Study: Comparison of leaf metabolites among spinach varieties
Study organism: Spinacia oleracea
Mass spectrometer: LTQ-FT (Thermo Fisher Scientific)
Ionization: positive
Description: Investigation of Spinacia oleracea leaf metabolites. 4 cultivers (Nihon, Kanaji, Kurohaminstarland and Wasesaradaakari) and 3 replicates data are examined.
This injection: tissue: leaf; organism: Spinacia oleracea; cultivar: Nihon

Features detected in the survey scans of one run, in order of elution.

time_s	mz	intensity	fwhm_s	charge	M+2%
9	380.032	1.7e5	11	-	-
22	810.399	5.8e4	14	-	-
29	236.184	7.1e4	48	-	-
29	376.042	6.9e4	24	-	-
36	380.032	2.0e5	33	-	-
36	379.039	1.0e5	38	-	-
38	810.399	9.2e4	8	-	-
49	380.032	1.7e5	7	-	-
49	376.043	6.1e4	12	-	-
59	609.291	7.9e4	15	-	-
61	236.184	6.5e4	15	-	-
63	378.035	7.0e5	123	-	-
63	380.032	2.0e5	13	-	-
63	377.042	1.1e5	47	-	-
63	376.043	7.4e4	10	-	-
74	380.032	1.7e5	20	-	-
74	236.184	6.5e4	38	-	-
83	810.399	6.2e4	29	-	-
90	377.041	1.0e5	51	-	-
90	379.038	7.9e4	54	-	-
101	236.184	6.1e4	28	-	-
107	235.181	2.9e5	10	1	-
128	236.184	5.6e4	14	-	-
130	380.032	1.9e5	15	-	-
130	810.400	1.2e5	20	-	-
142	236.184	6.3e4	31	-	-
153	379.039	9.3e4	41	-	-
165	235.181	4.0e5	10	1	-
169	236.184	7.1e4	12	-	-
170	378.035	7.1e5	122	1	27
179	810.434	5.5e4	98	2	-
180	235.180	4.4e5	44	1	-
180	380.033	2.0e5	7	-	-
180	377.042	1.1e5	24	-	-
182	376.043	7.2e4	18	1	-
190	380.032	1.7e5	22	-	-
198	810.399	7.9e4	14	-	-
209	380.032	1.9e5	12	-	-
209	379.038	9.0e4	54	-	-
209	236.184	7.6e4	23	-	-
221	810.399	7.0e4	15	-	-
225	236.184	6.6e4	10	-	-
235	380.032	1.7e5	38	-	-
248	376.042	6.2e4	19	-	-
256	379.039	7.7e4	8	1	-
268	236.184	6.7e4	36	-	-
272	376.038	7.1e5	244	1	1
272	380.032	1.9e5	15	-	-
274	236.184	7.3e4	30	-	-
281	810.399	6.0e4	15	-	-
283	380.032	1.8e5	8	-	-
289	376.042	7.0e4	25	-	-
289	810.434	5.3e4	68	-	-
295	235.180	4.2e5	17	-	-
308	540.616	9.2e4	13	-	-
310	235.180	3.9e5	31	1	-
310	380.032	1.9e5	31	-	-
310	377.042	1.0e5	22	-	-
316	236.184	5.8e4	10	-	-
318	553.262	5.6e4	57	-	-
320	609.291	7.3e4	12	-	-
334	235.181	3.5e5	7	-	-
340	236.184	7.5e4	34	-	-
342	380.032	1.7e5	18	-	-
348	378.035	6.7e5	89	-	-
348	609.263	7.8e4	31	1	-
349	377.042	1.1e5	42	-	-
356	235.181	3.7e5	9	-	-
372	235.165	2.5e6	8	-	-
372	352.244	1.3e6	8	-	-
372	235.162	4.1e5	10	-	-
375	235.166	2.9e5	10	-	-
375	118.086	1.5e5	8	-	-
375	1495.747	8.7e4	10	-	-
380	378.034	6.5e4	5	-	-
383	723.194	1.6e5	8	-	-
385	685.239	2.4e5	22	1	-
385	667.228	7.0e4	12	-	-
388	458.186	4.2e5	8	1	-
388	458.182	5.3e4	10	-	-
390	649.217	1.4e5	10	1	-
391	325.113	5.7e5	15	1	-
391	343.123	1.1e5	14	-	-
391	487.165	8.6e4	14	-	-
393	360.149	2.4e5	14	1	-
393	1027.353	7.0e4	20	1	-
393	504.192	6.0e4	6	-	-
395	684.254	5.4e4	9	1	-
397	1065.310	5.6e4	17	-	-
399	287.123	1.2e5	6	-	-
399	343.123	7.1e4	12	-	-
402	629.239	3.0e5	10	-	-
402	702.265	2.4e5	17	1	-
402	522.202	1.6e5	12	1	-
402	543.132	1.6e5	14	1	-
403	235.180	7.2e4	17	-	-
403	1044.382	7.0e4	15	1	-
403	263.016	6.0e4	8	-	-
405	360.150	3.5e5	17	1	-
405	723.195	1.9e5	17	-	-
